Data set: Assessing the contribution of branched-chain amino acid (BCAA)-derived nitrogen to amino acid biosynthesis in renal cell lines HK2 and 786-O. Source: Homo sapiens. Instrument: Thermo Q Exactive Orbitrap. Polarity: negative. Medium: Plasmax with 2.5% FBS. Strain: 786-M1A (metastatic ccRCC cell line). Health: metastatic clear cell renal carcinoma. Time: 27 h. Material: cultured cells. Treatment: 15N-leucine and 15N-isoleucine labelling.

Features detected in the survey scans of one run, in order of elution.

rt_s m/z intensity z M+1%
6 107.934 2.2e5 - -
7 123.902 4.5e5 - -
9 90.971 2.8e5 - -
10 144.975 3.4e5 - -
13 76.970 1.5e5 - -
14 107.934 2.8e5 - -
19 144.975 3.5e5 - -
20 138.019 6.4e5 - -
22 123.902 5.2e5 - -
22 107.934 3.0e5 - -
22 90.971 2.8e5 - -
23 121.029 6.3e5 - -
27 144.975 3.4e5 - -
27 125.900 1.8e5 - -
28 146.965 8.2e5 - -
28 138.019 6.3e5 - -
28 141.923 1.1e5 - -
33 102.056 2.0e5 - -
33 154.942 5.5e4 - -
35 121.029 6.5e5 - -
35 76.970 1.8e5 - -
36 105.936 7.9e5 - -
36 123.902 6.1e5 - -
36 103.999 4.5e5 - -
36 107.934 3.6e5 - -
36 144.975 3.5e5 - -
36 214.832 2.2e5 - -
36 141.923 1.3e5 - -
36 158.851 5.5e4 - -
37 138.019 6.4e5 - -
37 160.849 7.2e4 - -
38 76.970 1.7e5 - -
41 146.965 8.0e5 - -
42 194.868 3.2e5 - -
45 138.019 6.1e5 - -
45 94.993 6.8e4 - -
46 224.762 6.6e4 - -
48 78.919 1.1e5 - -
53 138.019 6.1e5 - -
53 144.975 3.3e5 - -
54 102.056 2.0e5 - -
54 198.864 7.5e4 - -
55 107.934 3.5e5 - -
55 233.923 8.7e4 - -
57 84.009 3.7e5 - -
59 222.764 7.8e4 - -
67 203.834 1.8e5 - -
68 123.902 5.9e5 - -
68 144.975 3.2e5 - -
68 102.056 2.1e5 - -
68 76.970 1.8e5 - -
68 251.779 5.0e4 - -
72 196.866 2.9e5 - -
72 205.832 2.0e5 - -
72 156.943 7.5e4 - -
73 249.781 6.9e4 - -
75 121.029 6.3e5 - -
75 212.834 2.1e5 - -
75 207.829 7.3e4 - -
76 170.996 4.1e5 - -
76 216.830 9.0e4 - -
79 80.917 1.5e5 - -
79 273.126 1.3e5 - -
79 78.919 1.3e5 - -
80 411.088 7.5e4 - -
81 489.276 2.4e5 1 37
81 745.502 2.2e5 - -
81 465.303 1.8e5 - -
81 219.170 1.8e5 - -
81 337.204 7.5e4 - -
81 381.230 7.3e4 - -
81 441.251 7.1e4 - -
81 180.812 6.7e4 - -
81 719.486 6.4e4 - -
81 743.487 5.3e4 - -
83 421.226 7.8e5 1 25
83 747.516 7.2e5 - -
83 433.139 2.9e5 1 32
83 397.225 1.2e5 - -
83 549.415 8.2e4 - -
83 732.482 8.1e4 - -
83 661.438 7.5e4 - -
84 325.183 7.3e5 1 18
84 339.199 2.7e5 1 24
84 353.199 1.8e5 - -
84 718.416 1.2e5 - -
84 219.186 7.4e4 - -
84 553.300 6.7e4 - -
84 434.236 6.2e4 - -
84 390.267 5.7e4 - -
84 549.305 5.2e4 - -
85 281.248 5.9e5 1 18
85 714.507 4.2e5 1 45
85 297.152 4.1e5 1 16
85 223.028 3.6e5 - -
85 740.522 3.0e5 1 39
85 720.496 2.9e5 1 39
85 738.506 1.8e5 1 39
85 509.287 1.5e5 - -
85 166.040 1.4e5 - -
